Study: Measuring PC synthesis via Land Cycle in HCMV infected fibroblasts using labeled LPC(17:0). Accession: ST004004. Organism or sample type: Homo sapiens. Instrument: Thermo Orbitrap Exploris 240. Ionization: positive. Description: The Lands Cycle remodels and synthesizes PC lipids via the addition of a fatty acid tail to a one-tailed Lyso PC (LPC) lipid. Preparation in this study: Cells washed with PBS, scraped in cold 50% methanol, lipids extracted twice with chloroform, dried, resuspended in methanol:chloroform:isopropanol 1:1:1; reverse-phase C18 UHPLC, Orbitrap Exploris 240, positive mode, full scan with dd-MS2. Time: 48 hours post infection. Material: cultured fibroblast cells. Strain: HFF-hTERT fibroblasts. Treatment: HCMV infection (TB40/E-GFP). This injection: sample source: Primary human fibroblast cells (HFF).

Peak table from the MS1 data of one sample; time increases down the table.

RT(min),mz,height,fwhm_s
12.14,904.8335,6.4e5,6
12.14,942.8481,4.5e5,7
12.14,1296.1575,3.0e5,4
12.14,1291.2026,1.9e5,3
12.14,1504.3268,1.4e5,3
12.15,867.8172,1.2e6,7
12.15,883.7146,2.3e5,7
12.15,921.7311,2.1e5,7
12.15,826.7434,1.9e5,4
12.15,1034.9112,1.6e5,10
12.15,694.6408,1.5e5,5
12.16,742.6498,3.7e5,4
12.16,950.8168,3.1e5,9
12.16,936.8007,2.3e5,5
12.16,747.6054,1.5e5,4
12.16,829.8004,1.2e5,4
12.16,699.5960,8.6e4,8
12.16,746.5691,8.5e4,8
12.17,1020.8946,1.8e5,4
12.17,913.8958,1.1e5,5
12.18,894.8433,7.3e5,10
12.18,866.8186,3.7e5,4
12.18,551.5033,9.0e4,10
12.19,829.7255,1.1e6,4
12.19,845.6997,1.1e5,5
12.19,935.7293,1.0e5,6
12.21,278.2454,9.6e4,171
12.22,917.7563,1.3e5,9
12.25,776.7280,1.2e6,4
12.25,893.7570,1.0e6,8
12.25,692.6340,1.0e6,4
12.25,855.8165,9.7e5,5
12.25,939.9106,7.7e5,4
12.25,906.8475,7.3e5,4
12.25,697.5893,5.9e5,10
12.25,912.8011,5.5e5,9
12.25,930.8482,5.5e5,6
12.25,680.6340,4.6e5,4
12.25,764.7282,3.9e5,3
12.25,977.9264,3.6e5,6
12.25,996.8947,3.2e5,10
12.25,762.7124,2.5e5,3
12.25,685.5895,2.1e5,6
12.25,860.7719,2.0e5,5
12.25,1022.9100,1.5e5,7
12.25,734.6810,1.5e5,3
12.25,854.7993,1.2e5,6
12.25,909.7313,1.2e5,8
12.25,1519.3459,1.1e5,3
12.25,750.5583,9.9e4,5
12.25,560.4790,9.4e4,29
12.25,209.2012,8.5e4,15
12.26,871.7153,3.6e5,5
12.26,923.7282,2.3e5,4
12.26,1323.1781,1.9e5,3
12.26,1317.2178,1.6e5,3
12.26,663.5478,1.6e5,6
12.26,1322.1738,1.4e5,3
12.26,1310.1743,1.2e5,3
12.26,762.2190,1.1e5,31
12.27,1480.3256,3.7e5,4
12.28,1267.2026,1.2e6,3
12.28,642.6181,1.0e6,4
12.28,1351.2972,4.0e5,3
12.28,712.6969,3.7e5,4
12.28,1896.7418,3.5e5,3
12.28,1250.1758,3.2e5,4
12.28,938.8168,2.7e5,8
12.28,1892.7875,2.7e5,2
12.28,684.6653,2.1e5,5
12.28,698.6813,1.2e5,4
12.30,718.6497,6.1e5,5
12.30,420.3190,9.1e4,12
12.31,802.7433,3.2e5,4
12.31,723.6052,2.0e5,4
12.31,788.7279,8.9e4,6
12.33,1298.1738,5.2e5,4
12.33,966.9299,4.1e5,8
12.33,1506.3405,1.8e5,3
12.33,660.4890,1.3e5,21
12.34,1293.2183,4.5e5,4
12.34,897.7303,2.7e5,6
12.34,886.7878,2.3e5,6
12.34,1721.4666,1.0e5,4
12.34,1948.7719,9.5e4,3
12.35,950.7487,1.3e5,7
12.36,965.9263,6.0e5,7
12.36,950.8170,4.5e5,4
12.36,967.9333,1.2e5,8
12.36,835.2394,8.9e4,64
12.37,710.6810,1.1e6,4
12.37,918.8481,9.7e5,8
12.37,689.5635,3.9e5,6
12.37,1019.9508,2.1e5,5
12.37,426.3659,1.9e5,3
12.37,259.2420,1.9e5,4
12.37,243.2108,1.5e5,4
12.37,577.5190,1.4e5,10
12.37,1340.1630,1.4e5,4
12.37,750.7120,1.3e5,5
